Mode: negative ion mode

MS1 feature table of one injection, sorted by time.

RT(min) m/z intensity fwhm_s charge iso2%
10.86 172.833 5.2e1 3 - -
10.86 118.930 6.1e0 3 - -
10.87 127.872 2.9e1 20 - -
10.87 179.847 6.1e0 4 - -
10.88 143.862 1.1e1 5 - -
10.88 183.016 1.0e1 3 - -
10.93 136.880 2.9e1 5 - -
10.93 182.859 7.1e0 5 - -
10.93 138.861 9.9e0 5 - -
10.93 135.899 7.1e0 2 - -
10.94 168.838 4.7e1 33 - -
10.94 113.926 4.1e0 4 - -
10.95 170.831 5.6e1 4 - -
10.97 101.937 9.1e0 4 - -
10.98 314.731 1.1e1 3 - -
10.98 485.280 1.1e1 3 - -
10.98 112.985 7.1e0 4 - -
10.99 151.876 8.1e0 4 - -
11.00 143.863 1.3e1 4 - -
11.00 208.822 7.1e0 5 - -
11.01 115.920 4.9e1 23 - -
11.01 265.143 2.3e1 4 - -
11.01 136.876 2.2e1 6 - -
11.01 114.930 7.1e0 4 - -
11.02 159.869 1.2e1 7 - -
11.02 103.923 1.1e1 5 - -
11.02 183.019 9.1e0 4 - -
11.03 141.867 2.2e1 5 - -
11.03 101.941 6.1e0 5 - -
11.04 137.008 3.5e1 18 - -
11.04 134.892 2.8e1 7 - -
11.04 168.986 4.1e0 3 - -
11.04 162.980 1.1e1 5 - -
11.04 318.727 9.1e0 3 - -
11.06 265.148 2.2e1 4 - -
11.09 173.830 6.1e0 4 - -
11.10 160.840 5.8e1 5 - -
11.12 127.869 3.0e1 9 - -
11.12 318.725 8.8e0 4 - -
11.12 112.987 5.1e0 4 - -
11.12 272.786 4.1e0 4 - -
11.13 100.933 1.3e1 3 - -
11.13 169.903 5.1e0 4 - -
11.14 405.271 1.5e1 7 - -
11.15 125.876 3.2e1 5 - -
11.15 136.876 3.0e1 10 - -
11.15 297.741 1.1e1 5 - -
11.15 180.855 1.1e1 6 - -
11.16 102.948 1.5e1 14 - -
11.16 161.847 1.2e1 3 - -
11.17 184.849 6.1e0 4 - -
11.18 174.830 3.4e1 24 - -
11.18 138.872 1.3e1 10 - -
11.18 206.821 6.1e0 5 - -
11.19 112.979 7.1e0 5 - -
11.20 176.830 1.4e1 5 - -
11.20 127.870 3.4e1 26 - -
11.20 183.013 1.1e1 7 - -
11.20 143.861 1.0e1 4 - -
11.20 161.872 1.0e1 6 - -
11.21 141.870 1.9e1 13 - -
11.21 118.924 9.8e0 4 - -
11.22 485.277 1.5e1 4 - -
11.23 180.863 8.1e0 3 - -
11.23 118.989 7.1e0 4 - -
11.23 193.823 7.1e0 4 - -
11.25 172.831 5.8e1 26 - -
11.25 115.919 5.0e1 18 - -
11.25 174.834 2.9e1 3 - -
11.25 164.833 2.6e1 3 - -
11.25 136.892 1.9e1 10 - -
11.25 129.868 8.7e0 2 - -
11.26 103.919 1.2e1 6 - -
11.26 134.986 8.1e0 8 - -
11.26 135.900 7.8e0 6 - -
11.26 263.159 7.1e0 8 - -
11.26 145.933 7.1e0 3 - -
11.26 339.193 5.1e0 3 - -
11.26 100.928 2.0e1 7 - -
11.26 182.868 1.0e1 5 - -
11.26 151.877 6.1e0 7 - -
11.26 120.898 5.1e0 5 - -
11.29 143.865 1.2e1 6 - -
11.31 141.872 1.4e1 7 - -
11.31 113.928 6.1e0 4 - -
11.33 199.806 4.7e1 14 - -
11.33 405.270 1.8e1 4 - -
11.34 207.830 8.1e0 4 - -
11.34 306.693 5.1e0 5 - -
11.35 138.871 1.7e1 6 - -
11.37 125.876 3.3e1 11 - -
11.37 118.994 8.1e0 7 - -
11.37 173.836 5.1e0 5 - -
11.39 163.868 9.1e0 3 - -
11.39 144.899 4.1e0 6 - -
11.40 114.939 1.1e1 3 - -
11.41 134.897 2.4e1 4 - -
11.41 206.973 1.0e1 4 - -
11.41 135.909 6.7e0 5 - -
11.42 199.802 3.9e1 6 - -
11.42 161.868 1.4e1 7 - -
11.42 168.836 5.0e1 10 - -
11.42 112.984 1.3e1 4 - -
11.42 171.831 7.2e0 4 - -
11.43 157.863 9.1e0 4 - -
11.43 146.943 5.1e0 4 - -
11.44 129.866 6.1e0 5 - -
11.45 159.865 1.0e1 5 - -
11.45 145.937 6.1e0 5 - -
11.45 118.927 5.8e0 5 - -
11.46 174.832 3.8e1 5 - -
11.47 117.923 1.7e1 5 - -
11.47 183.015 1.1e1 9 - -
11.47 165.858 5.1e0 7 - -
11.48 164.843 1.8e1 5 - -
11.48 314.737 1.0e1 4 - -
11.48 143.866 8.7e0 5 - -
11.49 178.975 9.7e0 4 - -
11.49 140.871 9.1e0 10 - -
11.50 138.871 1.6e1 4 - -
11.50 114.932 1.1e1 13 - -
11.52 134.890 3.5e1 9 - -
11.53 118.923 8.1e0 4 - -
11.53 137.009 3.1e1 9 - -
11.53 316.727 1.4e1 4 - -
11.53 179.840 1.1e1 5 - -
11.54 199.805 3.9e1 11 - -
11.55 112.984 7.1e0 5 - -
11.56 157.863 4.8e0 4 - -
11.57 177.845 8.1e0 3 - -
11.58 265.146 4.3e1 4 - -
11.58 138.871 1.6e1 7 - -
11.58 159.871 1.2e1 12 - -
11.58 206.824 7.1e0 6 - -
11.60 206.976 8.9e0 5 - -
11.60 129.872 7.1e0 9 - -
11.60 122.894 7.1e0 4 - -
11.60 140.866 7.1e0 5 - -
11.61 174.832 3.3e1 6 - -
11.61 118.933 7.1e0 5 - -
11.62 146.937 1.0e1 4 - -
11.62 155.869 5.1e0 5 - -
11.63 134.986 8.5e0 8 - -
11.64 163.853 8.2e0 5 - -
11.64 144.905 4.1e0 6 - -
11.65 112.990 9.7e0 2 - -
11.65 123.876 6.1e0 3 - -
11.65 103.919 6.1e0 6 - -
11.66 265.150 4.1e1 3 - -
11.66 183.017 1.1e1 6 - -
11.69 485.284 1.9e1 5 - -
11.69 672.019 6.1e0 3 - -
11.70 117.928 2.5e1 32 - -
11.70 442.173 6.1e0 5 - -
11.71 195.810 5.6e1 9 - -
11.71 102.949 1.4e1 16 - -
11.72 176.831 1.2e1 5 - -
11.73 113.928 5.1e0 4 - -
11.74 101.934 1.6e1 4 - -
11.75 183.012 8.1e0 9 - -
11.75 180.862 1.1e1 4 - -
11.75 123.899 6.1e0 3 - -
11.75 122.892 5.1e0 4 - -
11.77 135.896 9.1e0 8 - -
11.77 128.930 7.1e0 4 - -
11.77 104.912 5.1e0 3 - -
11.78 138.875 2.0e1 4 - -
11.78 325.192 1.0e1 3 - -
11.78 157.865 1.0e1 5 - -
11.79 134.985 1.0e1 4 - -
11.79 118.897 5.1e0 3 - -
11.80 125.873 3.6e1 4 - -
11.80 141.869 1.6e1 7 - -
11.80 265.147 4.9e1 7 - -
11.80 128.880 5.7e0 5 - -
11.81 112.982 7.1e0 10 - -
11.82 168.837 5.3e1 20 - -
11.82 101.926 5.1e0 3 - -
11.83 145.933 9.7e0 3 - -
11.83 146.945 5.8e0 4 - -
11.84 100.931 2.6e1 9 - -
11.84 164.838 1.9e1 6 - -
11.84 486.280 1.1e1 3 - -
11.86 199.805 4.2e1 17 - -
11.86 405.274 2.1e1 7 - -
11.86 190.835 4.1e0 3 - -
11.87 137.007 3.4e1 17 - -
11.87 161.863 1.5e1 4 - -
11.87 180.870 1.4e1 5 - -
11.89 138.871 1.6e1 3 - -
11.91 176.826 1.3e1 6 - -
11.92 161.873 9.1e0 5 - -
11.93 141.869 1.6e1 5 - -
11.93 168.997 4.1e0 4 - -
11.95 102.948 1.3e1 6 - -
11.96 134.889 4.7e1 11 - -
11.97 143.869 1.5e1 4 - -
11.97 129.866 7.9e0 3 - -
11.97 183.019 1.6e1 5 - -
11.97 468.967 6.1e0 4 - -
11.98 134.895 3.4e1 5 - -
12.00 137.008 3.7e1 3 - -
12.00 125.875 3.1e1 9 - -
12.00 143.861 8.1e0 5 - -
12.01 405.268 2.2e1 4 - -
12.01 182.859 8.1e0 6 - -
12.02 122.898 6.1e0 12 - -
12.03 100.929 1.8e1 3 - -
12.03 101.939 9.1e0 7 - -
12.03 179.843 7.9e0 5 - -
12.03 297.151 7.1e0 4 - -
12.04 140.872 6.4e0 4 - -
12.04 126.886 6.1e0 4 - -
12.05 164.836 2.0e1 10 - -
12.05 159.868 1.5e1 9 - -
12.05 141.866 1.2e1 5 - -
12.07 127.870 2.4e1 27 - -
12.08 125.871 3.5e1 6 - -
12.08 138.871 2.2e1 6 - -
12.08 118.997 6.1e0 2 - -
12.08 103.919 9.1e0 3 - -
12.09 160.840 5.5e1 4 - -
12.09 134.875 2.5e1 7 - -
12.09 150.903 6.1e0 3 - -
12.09 145.924 5.1e0 4 - -
12.10 137.007 2.9e1 9 - -
12.10 136.868 2.1e1 5 - -
12.10 159.872 1.1e1 5 - -
12.11 177.849 5.1e0 7 - -
12.12 143.866 1.1e1 4 - -
12.12 193.820 5.1e0 4 - -
12.13 485.287 3.1e1 8 - -
12.14 134.984 7.1e0 3 - -
12.16 138.875 2.0e1 12 - -
12.16 117.924 1.5e1 5 - -
12.16 180.859 1.1e1 3 - -
12.16 309.168 6.7e0 3 - -
12.17 100.931 2.6e1 6 - -
12.17 103.916 6.1e0 9 - -
12.18 125.876 2.7e1 5 - -
12.18 182.863 9.2e0 4 - -
12.19 136.875 3.3e1 4 - -
12.19 145.936 8.1e0 4 - -
12.19 184.865 7.1e0 5 - -
12.19 314.736 1.2e1 3 - -
12.20 485.279 3.3e1 8 1 -
12.20 311.165 1.2e1 6 - -
12.20 320.719 9.1e0 2 - -
12.22 113.922 6.1e0 6 - -
12.23 206.973 1.2e1 7 - -
12.23 177.844 9.1e0 4 - -
12.24 140.869 1.2e1 4 - -
12.24 241.790 4.1e0 7 - -
12.24 174.830 4.4e1 38 - -
12.24 118.994 7.1e0 4 - -
12.25 127.869 1.8e1 6 - -
12.25 118.929 1.1e1 4 - -
12.27 160.841 5.2e1 8 - -
12.27 199.805 3.8e1 8 - -
12.27 112.984 1.1e1 10 - -
12.27 180.867 9.3e0 8 - -
12.29 137.898 5.1e0 5 - -
12.30 405.272 2.5e1 9 - -
12.30 312.728 8.1e0 4 - -
12.30 126.885 5.1e0 4 - -
12.30 102.948 1.4e1 6 - -
12.31 129.872 7.1e0 3 - -
12.31 144.913 7.1e0 3 - -
12.32 199.802 2.5e1 4 - -
12.32 114.937 1.0e1 6 - -
12.33 103.920 7.1e0 7 - -
12.34 279.156 7.6e0 6 - -
12.35 125.874 2.7e1 9 - -
12.35 138.870 2.3e1 3 - -
12.35 177.847 9.1e0 4 - -
12.36 136.876 3.4e1 4 - -
12.36 263.158 5.1e0 5 - -
12.38 103.924 9.2e0 4 - -
12.38 173.871 6.1e0 7 - -
12.39 173.826 9.5e0 4 - -
12.39 178.857 7.1e0 5 - -
12.39 206.831 6.1e0 4 - -
12.40 145.935 1.0e1 5 - -
12.40 118.899 5.9e0 4 - -
12.41 142.939 6.1e0 4 - -
12.41 127.873 2.2e1 11 - -
12.41 134.989 8.1e0 4 - -
12.42 321.210 6.1e0 4 - -
12.44 117.930 2.0e1 14 - -
12.44 312.176 8.1e0 4 - -
12.45 112.988 1.0e1 5 - -
12.45 210.820 1.0e1 6 - -
12.45 297.739 7.1e0 3 - -
12.46 164.837 1.9e1 8 - -
12.46 381.237 7.1e0 5 - -
12.46 118.903 5.1e0 4 - -
12.46 179.838 4.8e0 5 - -
12.47 100.932 3.1e1 35 - -
12.47 249.146 1.1e1 3 - -
12.48 153.872 1.0e1 5 - -
12.48 182.861 1.0e1 9 - -
12.48 118.928 6.4e0 8 - -
12.48 206.973 5.1e0 4 - -
12.50 160.843 5.3e1 39 - -
12.50 146.941 1.1e1 4 - -
12.50 128.927 8.1e0 5 - -
12.50 140.871 6.9e0 4 - -
12.50 128.872 6.1e0 6 - -
12.50 118.991 4.8e0 3 - -
12.51 162.840 4.7e1 9 - -
12.52 112.984 1.2e1 6 - -
12.53 134.887 4.4e1 7 - -
12.53 199.808 3.4e1 10 - -
12.53 312.168 7.1e0 5 - -
12.54 137.009 2.7e1 17 - -
12.54 279.156 6.1e0 4 - -
12.55 195.812 5.3e1 26 - -
12.55 199.803 3.9e1 6 - -
12.55 127.868 1.4e1 6 - -
12.55 210.815 6.1e0 5 - -
12.56 174.828 4.1e1 23 - -
12.56 176.834 1.4e1 6 - -
12.56 201.803 9.1e0 4 - -
12.57 311.168 2.7e1 14 - -
12.57 159.869 9.7e0 7 - -
12.57 206.821 7.1e0 3 - -
12.58 309.178 5.1e0 5 - -
12.62 115.918 4.7e1 3 - -
12.62 178.872 1.7e1 5 - -
12.62 180.865 1.4e1 4 - -
12.62 112.986 8.7e0 7 - -
12.63 486.289 2.4e1 10 - -
12.63 125.876 2.1e1 11 - -
12.63 250.152 1.2e1 4 - -
12.63 324.760 9.3e0 7 - -
12.63 118.994 5.1e0 4 - -
12.64 102.949 1.0e1 3 - -
12.64 157.932 4.1e0 6 - -
12.65 314.733 1.1e1 6 - -
12.65 173.831 7.1e0 3 - -
12.66 114.930 1.0e1 6 - -
12.67 206.981 7.1e0 3 - -
12.68 141.867 1.0e1 4 - -
12.68 102.938 1.0e1 3 - -
12.68 120.896 4.1e0 7 - -
12.68 174.826 4.3e1 6 - -
12.69 199.804 3.7e1 3 - -
12.69 164.839 2.0e1 10 - -
12.69 162.985 1.1e1 5 - -
12.69 103.920 7.1e0 5 - -
12.69 102.916 5.1e0 5 - -
12.70 138.869 2.2e1 11 - -
12.70 250.148 8.1e0 4 - -
12.70 163.870 5.7e0 4 - -
12.70 219.844 5.4e0 6 - -
12.71 210.825 8.1e0 6 - -
12.71 322.733 5.1e0 5 - -
12.71 190.830 4.1e0 3 - -
12.72 318.729 1.7e1 6 - -
12.72 263.168 1.0e1 5 - -
12.72 208.828 7.4e0 4 - -
12.73 126.883 6.1e0 4 - -
12.74 144.904 6.7e0 5 - -
12.75 309.178 1.3e1 6 - -
12.75 713.215 7.1e0 3 - -
12.76 199.808 3.4e1 8 - -
12.76 118.901 6.1e0 7 - -
12.77 115.920 5.5e1 16 - -
12.78 102.948 1.2e1 7 - -
12.78 118.932 9.0e0 3 - -
12.78 118.992 6.7e0 6 - -
12.78 104.915 5.8e0 4 - -
12.79 173.836 9.1e0 4 - -
12.79 153.869 7.7e0 4 - -
12.79 206.975 8.1e0 3 - -
12.80 134.889 5.3e1 5 - -
12.80 200.860 6.1e0 3 - -
12.81 162.840 5.1e1 17 - -
12.81 117.925 2.5e1 4 - -
12.81 135.898 9.1e0 8 - -
12.82 112.990 8.1e0 5 - -
12.82 325.181 7.9e0 4 - -
12.84 140.868 1.1e1 8 - -
12.84 159.879 6.8e0 4 - -
12.85 311.173 3.3e1 19 - -
12.85 250.148 1.2e1 5 - -
12.85 163.855 1.2e1 4 - -
12.85 129.860 5.1e0 6 - -
12.85 117.929 2.4e1 10 - -
12.85 518.959 8.3e0 8 - -
12.85 162.983 7.1e0 5 - -
12.85 157.863 4.8e0 5 - -
12.85 159.857 4.1e0 5 - -
12.86 199.800 2.7e1 2 - -
12.86 125.874 1.8e1 5 - -
12.87 136.872 4.4e1 4 - -
12.87 174.829 4.2e1 16 - -
12.87 311.165 2.9e1 16 - -
12.88 102.908 6.4e0 7 - -
12.89 195.816 5.2e1 5 - -
